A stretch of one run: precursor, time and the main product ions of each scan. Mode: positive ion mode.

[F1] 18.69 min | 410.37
(130.023,17) (350.298,9) (351.356,7) (352.392,34) (354.330,8) (365.288,11)
(369.059,32) (374.358,8) (392.344,100) (393.209,38)

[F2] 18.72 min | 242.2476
(97.103,8) (165.082,9) (182.991,8) (186.198,20) (189.222,34) (200.228,32)
(206.196,32) (207.170,86) (215.230,19) (224.205,100)

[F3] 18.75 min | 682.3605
(255.234,11) (637.393,100) (664.667,5) (665.538,51)

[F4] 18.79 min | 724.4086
(283.233,30) (573.519,30) (638.398,52) (661.596,35) (666.440,27) (689.574,34)
(706.625,81) (707.463,100) (712.808,31) (715.868,51)

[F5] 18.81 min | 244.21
(146.155,6) (167.182,26) (174.059,5) (188.220,17) (189.162,9) (199.229,5)
(202.226,18) (216.251,11) (226.219,46) (227.214,100)

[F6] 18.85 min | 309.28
(109.128,16) (137.136,8) (149.089,6) (151.159,12) (165.186,14) (251.227,52)
(253.191,9) (267.301,7) (277.262,8) (291.264,100)

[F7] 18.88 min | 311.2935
(109.095,47) (123.116,33) (137.143,25) (151.112,100) (165.158,46) (179.148,22)
(191.160,27) (233.212,23) (275.243,81) (293.270,52)

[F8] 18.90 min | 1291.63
(733.688,57) (779.522,83) (951.713,56) (1007.796,74) (1054.050,67) (1072.654,61)
(1149.039,97) (1154.668,73) (1237.363,63) (1273.844,100)

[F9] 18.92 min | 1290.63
(654.489,42) (734.857,43) (869.596,58) (882.763,62) (1132.622,100) (1135.740,41)
(1193.902,43) (1244.025,48) (1245.927,60) (1268.354,51)

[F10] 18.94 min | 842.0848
(255.274,4) (281.266,6) (339.990,42) (468.017,100) (485.988,17) (656.851,4)
(657.738,12) (807.739,3) (824.389,31) (825.183,57)

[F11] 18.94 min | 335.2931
(91.054,11) (95.085,20) (109.101,26) (121.101,10) (123.117,20) (137.132,12)
(241.271,14) (242.275,16) (317.284,17) (335.293,100)

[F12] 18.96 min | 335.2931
(109.136,8) (123.160,11) (151.044,8) (165.183,9) (233.277,10) (251.255,9)
(279.328,9) (299.333,13) (317.344,100) (318.370,8)

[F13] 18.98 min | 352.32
(95.085,30) (109.101,27) (123.117,19) (128.056,8) (137.132,12) (142.159,10)
(307.299,10) (317.283,21) (335.294,100) (352.324,18)

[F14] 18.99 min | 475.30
(289.061,3) (307.072,7) (307.109,13) (345.124,22) (363.162,53) (401.186,39)
(419.197,100)

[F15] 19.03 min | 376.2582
(123.139,10) (247.081,35) (292.080,10) (293.191,46) (294.264,9) (302.235,28)
(331.201,11) (341.325,19) (358.353,100) (359.245,67)

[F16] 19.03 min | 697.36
(95.085,5) (184.074,5) (199.132,6) (340.006,5) (369.182,14) (377.088,4)
(583.263,6) (591.270,100) (611.324,18) (639.319,14)

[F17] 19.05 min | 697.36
(323.347,9) (591.336,32) (592.339,6) (637.442,10) (638.664,7) (639.347,100)
(679.536,8) (680.431,14) (688.713,4)

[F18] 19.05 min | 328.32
(95.086,1) (109.101,1) (123.116,1) (267.267,19) (268.262,1) (298.310,1)
(299.313,9) (300.316,10) (310.310,11) (328.320,100)

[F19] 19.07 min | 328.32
(253.131,4) (272.166,4) (310.334,100) (311.307,17)

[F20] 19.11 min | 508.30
(104.107,3) (133.065,7) (135.080,31) (161.096,7) (191.106,100) (285.148,23)
(341.211,33)

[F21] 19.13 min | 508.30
(135.056,4) (191.103,32) (285.147,86) (299.125,12) (341.185,100) (395.343,4)
(417.190,40) (473.379,8) (490.425,11) (491.325,15)

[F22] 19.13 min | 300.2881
(95.085,16) (109.101,11) (123.117,7) (140.143,18) (239.236,10) (263.733,7)
(282.279,44) (282.315,18) (283.263,100) (300.291,82)

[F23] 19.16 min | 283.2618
(111.129,4) (123.101,11) (137.111,10) (163.150,5) (191.244,5) (207.175,5)
(213.188,5) (227.240,7) (247.258,44) (265.268,100)

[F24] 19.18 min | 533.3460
(255.285,33) (392.348,24) (421.361,33) (473.480,17) (475.395,15) (497.468,12)
(514.538,15) (515.446,100) (516.434,48) (524.993,34)

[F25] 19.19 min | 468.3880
(141.070,15) (159.080,11) (169.076,6) (175.015,3) (221.036,3) (227.047,15)
(239.046,41) (283.109,5) (337.023,5) (413.054,100)

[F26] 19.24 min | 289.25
(149.109,9) (163.096,9) (177.151,6) (191.117,25) (205.162,8) (215.133,41)
(217.174,14) (219.142,13) (233.145,40) (271.193,100)

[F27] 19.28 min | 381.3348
(95.085,43) (109.101,100) (123.117,70) (137.096,31) (137.132,29) (149.059,30)
(151.148,45) (163.148,28) (191.179,28) (363.325,76)

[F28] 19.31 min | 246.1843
(134.035,12) (149.041,13) (162.212,12) (175.217,11) (188.189,10) (190.004,31)
(201.024,23) (204.142,10) (218.131,25) (229.197,100)

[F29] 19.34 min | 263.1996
(123.117,9) (135.080,18) (149.096,11) (151.075,14) (161.096,8) (165.091,10)
(175.111,27) (179.106,14) (189.127,6) (263.200,100)

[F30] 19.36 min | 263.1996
(123.118,22) (135.065,29) (149.104,26) (151.089,14) (161.103,13) (165.135,13)
(175.128,66) (179.158,20) (189.131,16) (245.215,100)

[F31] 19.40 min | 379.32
(95.085,33) (109.101,100) (123.117,63) (137.132,38) (149.132,40) (151.148,50)
(233.226,31) (343.223,41) (361.309,72) (379.317,100)

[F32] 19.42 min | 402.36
(283.263,100) (346.126,5) (384.293,5) (402.359,49)

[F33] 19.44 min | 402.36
(283.289,100) (339.300,7) (346.115,21) (347.178,11) (356.362,8) (357.368,7)
(366.712,10) (367.429,6) (384.302,59) (385.286,54)

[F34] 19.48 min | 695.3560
(283.262,4) (309.381,7) (510.563,5) (567.461,4) (635.380,5) (639.420,9)
(665.031,5) (677.624,29) (678.636,25) (686.643,100)

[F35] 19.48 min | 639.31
(369.182,16) (393.086,5) (394.089,8) (395.091,7) (526.183,14) (527.186,29)
(582.245,21) (583.248,100) (611.326,13) (639.313,20)

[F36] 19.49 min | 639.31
(527.191,3) (582.417,25) (583.263,100) (611.353,20)

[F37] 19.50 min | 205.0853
(135.138,26) (149.135,100) (163.039,10) (164.019,3) (187.220,11)

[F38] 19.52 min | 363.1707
(251.046,100) (307.109,96) (363.172,27)

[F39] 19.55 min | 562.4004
(283.248,28) (475.341,12) (476.372,19) (527.263,10) (532.253,13) (543.578,10)
(544.561,27) (545.388,18) (553.875,100) (554.505,18)

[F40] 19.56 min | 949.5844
(251.046,6) (307.109,28) (363.171,100) (419.234,25)

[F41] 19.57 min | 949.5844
(251.050,8) (307.099,13) (363.156,59) (419.194,54) (475.264,100)

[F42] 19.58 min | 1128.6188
(519.309,53) (597.394,63) (653.342,50) (654.521,45) (886.075,32) (891.978,35)
(1019.468,29) (1093.762,48) (1110.746,100) (1111.745,27)

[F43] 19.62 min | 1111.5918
(251.046,10) (307.109,33) (363.171,100) (393.086,5) (419.234,22) (525.180,13)
(581.241,58) (637.305,17)

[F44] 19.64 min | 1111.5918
(250.989,10) (307.052,9) (363.112,26) (419.157,23) (475.281,38) (525.125,4)
(581.238,24) (637.298,100)

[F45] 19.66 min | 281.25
(137.135,10) (151.146,12) (165.190,10) (183.147,12) (197.145,14) (207.177,24)
(235.281,45) (245.228,20) (263.242,100) (264.253,25)

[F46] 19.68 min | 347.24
(123.113,10) (151.086,11) (165.118,12) (189.236,12) (193.023,16) (207.128,21)
(225.152,31) (235.137,17) (291.135,76) (329.276,100)

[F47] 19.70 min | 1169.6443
(665.362,12) (720.572,10) (932.164,15) (1095.801,12) (1110.198,12) (1113.611,73)
(1114.686,18) (1133.604,11) (1152.832,97) (1169.647,100)

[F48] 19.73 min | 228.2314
(170.175,4) (175.206,47) (192.236,5) (193.186,91) (210.243,22) (211.193,100)

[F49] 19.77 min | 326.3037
(284.320,5) (290.298,5) (291.249,3) (298.319,100) (308.320,19) (309.281,14)

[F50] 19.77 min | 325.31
(95.085,67) (97.101,45) (109.101,96) (111.117,40) (121.101,25) (123.117,100)
(137.133,50) (151.148,39) (163.148,22) (165.163,21)

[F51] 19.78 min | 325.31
(109.096,13) (123.131,21) (151.125,15) (165.166,19) (191.154,9) (193.239,11)
(269.178,11) (289.246,31) (298.307,59) (307.282,100)

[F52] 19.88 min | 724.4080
(539.487,27) (615.703,29) (637.479,38) (638.401,37) (661.502,49) (666.651,35)
(694.371,28) (706.620,76) (707.534,100) (715.752,43)

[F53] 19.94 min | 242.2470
(130.099,4) (138.160,4) (167.110,4) (183.191,9) (184.204,11) (186.052,7)
(189.117,19) (200.163,38) (224.286,91) (225.235,100)

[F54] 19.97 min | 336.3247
(95.085,35) (97.101,17) (109.101,33) (121.101,16) (123.117,24) (135.117,16)
(163.015,22) (301.288,66) (319.299,100) (336.324,81)

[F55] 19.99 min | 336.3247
(212.252,5) (226.275,3) (280.269,4) (301.300,35) (319.311,100)

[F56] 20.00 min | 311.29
(123.131,20) (137.143,13) (151.141,44) (165.190,20) (179.208,10) (191.223,21)
(205.257,10) (275.312,59) (279.215,12) (293.287,100)

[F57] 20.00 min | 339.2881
(298.310,100) (312.325,15)

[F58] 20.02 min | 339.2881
(183.181,4) (281.345,3) (284.267,15) (294.319,18) (296.352,4) (298.343,100)
(305.342,5) (312.362,84) (322.310,79) (323.290,22)

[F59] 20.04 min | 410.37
(350.236,6) (352.379,25) (354.332,7) (364.335,8) (365.398,8) (369.258,13)
(374.392,6) (391.695,9) (392.323,100) (393.311,38)

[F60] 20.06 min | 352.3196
(95.085,27) (109.101,25) (123.117,19) (137.132,11) (141.127,7) (142.159,9)
(307.299,9) (317.283,20) (335.294,100) (352.323,32)

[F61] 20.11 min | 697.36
(323.403,10) (355.279,3) (610.555,7) (637.491,16) (638.595,5) (639.428,100)
(679.581,11) (680.477,15)

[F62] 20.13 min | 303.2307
(149.077,17) (177.075,11) (191.138,18) (201.129,100) (205.142,6) (219.160,19)
(233.160,13) (247.240,11) (257.250,8) (285.211,53)

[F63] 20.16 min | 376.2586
(113.033,20) (123.155,10) (131.003,37) (247.049,30) (293.149,55) (302.212,16)
(341.263,20) (357.309,15) (358.245,100) (359.135,64)

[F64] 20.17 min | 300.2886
(95.085,11) (97.101,5) (109.101,8) (123.117,6) (140.143,5) (239.236,9)
(263.733,5) (282.278,39) (283.263,90) (300.290,100)

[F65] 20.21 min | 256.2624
(137.171,10) (158.192,6) (186.242,11) (196.177,25) (199.142,6) (200.213,25)
(214.132,11) (221.229,11) (238.187,100) (239.222,39)

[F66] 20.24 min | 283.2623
(95.090,8) (109.125,7) (121.106,5) (123.119,12) (125.168,5) (137.169,10)
(155.133,5) (227.078,11) (247.247,39) (265.259,100)

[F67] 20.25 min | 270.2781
(158.154,40) (270.278,100)

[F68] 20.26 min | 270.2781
(164.215,6) (172.154,7) (200.241,17) (220.195,8) (224.183,6) (228.254,72)
(234.251,45) (238.251,22) (252.200,100) (253.263,27)

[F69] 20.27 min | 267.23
(95.085,20) (109.101,20) (123.117,23) (137.132,34) (141.091,18) (165.127,20)
(179.143,19) (183.138,41) (249.221,69) (267.231,100)

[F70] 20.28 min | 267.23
(109.091,6) (123.101,8) (137.142,9) (151.121,9) (179.175,6) (183.178,19)
(197.153,5) (221.252,17) (231.205,12) (249.233,100)

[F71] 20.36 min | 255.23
(157.176,4) (171.137,7) (185.231,6) (195.163,35) (199.111,11) (209.126,3)
(219.200,25) (220.207,5) (237.227,100)

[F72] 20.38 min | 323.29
(109.109,10) (123.110,15) (137.087,5) (165.192,10) (179.232,5) (191.237,6)
(265.267,23) (267.272,8) (287.240,19) (305.282,100)

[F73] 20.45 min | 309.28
(109.104,15) (151.123,11) (165.196,15) (193.209,7) (251.198,45) (253.149,9)
(273.248,24) (277.272,8) (291.271,100) (292.305,12)

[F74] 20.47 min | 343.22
(138.164,26) (185.199,17) (203.159,9) (217.173,16) (242.283,19) (243.215,28)
(282.333,31) (287.242,10) (315.269,8) (325.335,100)

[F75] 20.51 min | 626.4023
(285.124,4) (341.182,40) (553.320,19) (609.301,100)

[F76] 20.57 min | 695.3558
(171.169,5) (283.309,9) (284.275,5) (309.351,9) (310.208,7) (637.424,10)
(639.375,5) (677.878,26) (678.596,23) (686.669,100)

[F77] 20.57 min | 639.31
(369.182,15) (393.086,4) (394.089,8) (395.091,7) (526.183,14) (527.186,30)
(582.245,22) (583.249,100) (611.325,12) (639.313,20)

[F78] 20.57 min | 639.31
(582.351,21) (583.244,100) (611.336,19)

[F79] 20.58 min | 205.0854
(121.113,11) (135.163,23) (149.035,100) (163.184,13) (187.220,25)

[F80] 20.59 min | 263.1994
(95.085,3) (123.117,7) (135.080,18) (149.096,3) (151.075,4) (161.096,7)
(165.091,6) (189.127,4) (245.226,4) (263.200,100)

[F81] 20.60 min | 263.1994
(123.159,16) (135.093,30) (137.117,11) (149.151,12) (151.186,9) (161.183,11)
(163.142,13) (165.210,12) (175.200,12) (245.224,100)

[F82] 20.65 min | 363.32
(123.108,10) (137.165,6) (151.157,9) (191.195,8) (221.186,6) (235.182,8)
(305.318,7) (307.141,22) (345.277,100) (346.311,6)

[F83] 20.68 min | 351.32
(109.143,12) (123.094,8) (127.086,8) (151.175,9) (239.199,47) (293.271,10)
(295.264,16) (315.312,15) (333.345,100) (334.384,7)

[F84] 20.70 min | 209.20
(123.161,7) (135.118,8) (139.090,10) (149.096,62) (153.098,8) (165.191,4)
(167.031,42) (173.156,6) (191.100,100)

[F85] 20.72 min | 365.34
(109.113,6) (123.088,13) (151.112,8) (165.166,6) (205.158,7) (307.302,9)
(309.256,12) (329.340,14) (347.294,100) (348.394,6)

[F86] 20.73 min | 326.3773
(266.285,1) (267.268,2) (298.310,17) (326.377,100)

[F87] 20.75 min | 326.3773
(298.316,100) (299.354,4) (308.304,30) (309.255,6)

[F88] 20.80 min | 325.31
(95.081,9) (109.071,18) (123.130,35) (137.120,16) (165.151,24) (179.171,9)
(193.210,12) (269.136,9) (289.274,44) (307.271,100)

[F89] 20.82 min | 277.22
(135.147,19) (149.136,22) (151.085,21) (163.189,16) (165.130,28) (175.123,53)
(193.211,19) (203.182,59) (221.189,22) (259.227,100)

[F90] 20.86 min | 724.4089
(309.311,22) (637.402,39) (638.392,64) (661.436,70) (666.628,27) (689.562,23)
(690.641,26) (706.696,91) (707.640,100) (715.721,49)

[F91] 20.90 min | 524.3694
(141.070,4) (227.047,5) (239.047,28) (283.109,4) (295.109,3) (337.023,7)
(393.086,4) (413.055,9) (469.117,100) (470.120,5)

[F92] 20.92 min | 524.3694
(184.114,7) (469.144,100) (506.408,16)

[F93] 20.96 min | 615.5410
(140.138,5) (460.462,8) (475.486,8) (476.448,40) (502.526,32) (503.486,100)
(504.451,8) (597.501,4) (598.467,5) (607.055,6)

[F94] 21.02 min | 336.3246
(112.062,7) (184.096,3) (198.223,4) (212.224,4) (224.198,29) (226.221,5)
(240.234,5) (252.251,3) (301.285,36) (319.325,100)

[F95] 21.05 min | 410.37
(336.302,11) (350.333,6) (351.379,7) (352.361,36) (354.222,7) (364.401,6)
(369.125,20) (374.390,10) (392.325,100) (393.328,34)

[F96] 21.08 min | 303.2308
(149.074,6) (163.128,4) (173.017,4) (177.221,8) (191.063,8) (201.116,100)
(219.176,13) (233.138,6) (247.089,5) (285.268,27)

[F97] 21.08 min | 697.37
(133.085,4) (313.120,4) (369.182,41) (433.153,14) (527.197,6) (583.257,20)
(611.325,64) (621.309,4) (639.319,100) (697.372,31)

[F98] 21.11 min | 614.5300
(140.129,5) (460.457,12) (475.431,31) (501.597,12) (502.446,100) (599.551,3)

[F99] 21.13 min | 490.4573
(239.261,5) (266.256,3) (351.349,100) (352.314,4) (377.415,9) (378.340,61)
(434.272,11) (472.401,12) (473.334,17) (481.545,11)

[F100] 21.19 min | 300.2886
(95.085,12) (97.101,4) (109.101,9) (123.117,5) (140.143,7) (239.237,8)
(282.279,32) (282.315,13) (283.263,89) (300.290,100)

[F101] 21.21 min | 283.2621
(171.107,6) (183.166,8) (199.116,11) (213.259,8) (227.244,13) (247.207,31)
(248.225,10) (265.223,100) (266.229,14) (283.262,11)

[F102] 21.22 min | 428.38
(91.053,4) (309.278,100) (325.329,6) (372.223,14) (428.379,58)

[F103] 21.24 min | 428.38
(309.306,100) (310.260,8) (341.076,16) (365.321,25) (368.404,6) (372.349,21)
(383.431,24) (393.350,15) (410.419,36) (411.379,59)

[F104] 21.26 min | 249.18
(109.142,21) (135.152,23) (137.121,7) (165.178,14) (175.215,25) (179.178,18)
(203.217,8) (207.238,5) (221.281,7) (231.199,100)

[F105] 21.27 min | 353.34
(109.132,12) (123.094,11) (137.152,7) (151.150,15) (165.177,7) (191.181,7)
(193.194,12) (317.337,11) (335.356,44) (336.324,100)

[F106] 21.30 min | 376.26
(113.095,46) (131.091,100) (247.115,52) (293.161,49) (302.330,31) (320.326,17)
(331.285,17) (357.372,18) (358.312,99) (359.205,65)

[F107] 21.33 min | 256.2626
(56.925,8) (71.084,10) (102.084,12) (196.203,25) (200.205,93) (214.140,40)
(220.233,14) (221.267,10) (238.216,100) (239.224,21)

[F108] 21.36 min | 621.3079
(353.206,5) (395.251,4) (396.366,6) (507.495,5) (508.452,19) (509.413,6)
(565.304,100) (566.298,12) (603.524,4) (612.109,5)

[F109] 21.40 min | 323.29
(109.125,11) (123.125,19) (151.181,6) (163.200,5) (179.163,6) (191.218,7)
(265.255,21) (267.237,6) (287.287,21) (305.333,100)

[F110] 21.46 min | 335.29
(95.122,7) (137.138,10) (179.145,11) (195.124,7) (209.186,7) (237.281,8)
(251.178,8) (265.323,8) (299.255,16) (317.305,100)

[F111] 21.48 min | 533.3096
(309.280,19) (392.333,12) (421.383,12) (475.458,4) (497.371,30) (503.133,5)
(515.371,24) (516.295,8) (524.791,100) (525.419,5)

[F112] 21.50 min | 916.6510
(309.297,57) (335.314,3) (353.300,7) (441.301,6) (637.412,19) (856.732,6)
(898.846,8) (899.770,100) (916.661,3)

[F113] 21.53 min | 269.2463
(109.144,8) (137.110,5) (163.211,7) (195.207,5) (209.140,5) (213.245,6)
(223.223,5) (233.276,47) (237.267,14) (251.231,100)

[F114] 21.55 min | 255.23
(143.020,5) (171.172,7) (185.132,10) (195.160,32) (199.191,17) (209.209,3)
(219.237,22) (237.251,100)

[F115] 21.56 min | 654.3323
(138.867,4) (156.010,4) (187.124,4) (289.026,4) (393.086,9) (409.897,4)
(525.181,20) (581.241,100) (596.429,5) (637.304,27)

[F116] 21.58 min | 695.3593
(184.071,31) (283.246,22) (308.233,14) (460.673,18) (510.412,10) (639.331,31)
(677.826,87) (678.570,71) (686.464,93) (687.090,100)

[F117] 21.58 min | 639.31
(369.182,9) (393.086,5) (394.089,8) (395.091,7) (526.183,14) (527.185,31)
(582.245,21) (583.248,100) (611.326,9) (639.313,20)

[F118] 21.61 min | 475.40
(321.304,13) (363.305,48) (364.319,6) (403.488,5) (419.246,100) (457.365,6)
(460.407,11)

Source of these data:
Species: Homo sapiens
Mass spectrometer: LTQ Orbitrap Velos
Sample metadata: extract: MPLEx chloroform phase (lipids); time: 36 h; material: primary human microvascular endothelial cells; method: lipidomics, positive mode, HSS T3 column, LTQ Orbitrap Velos; treatment: icMERS-CoV infection
Project: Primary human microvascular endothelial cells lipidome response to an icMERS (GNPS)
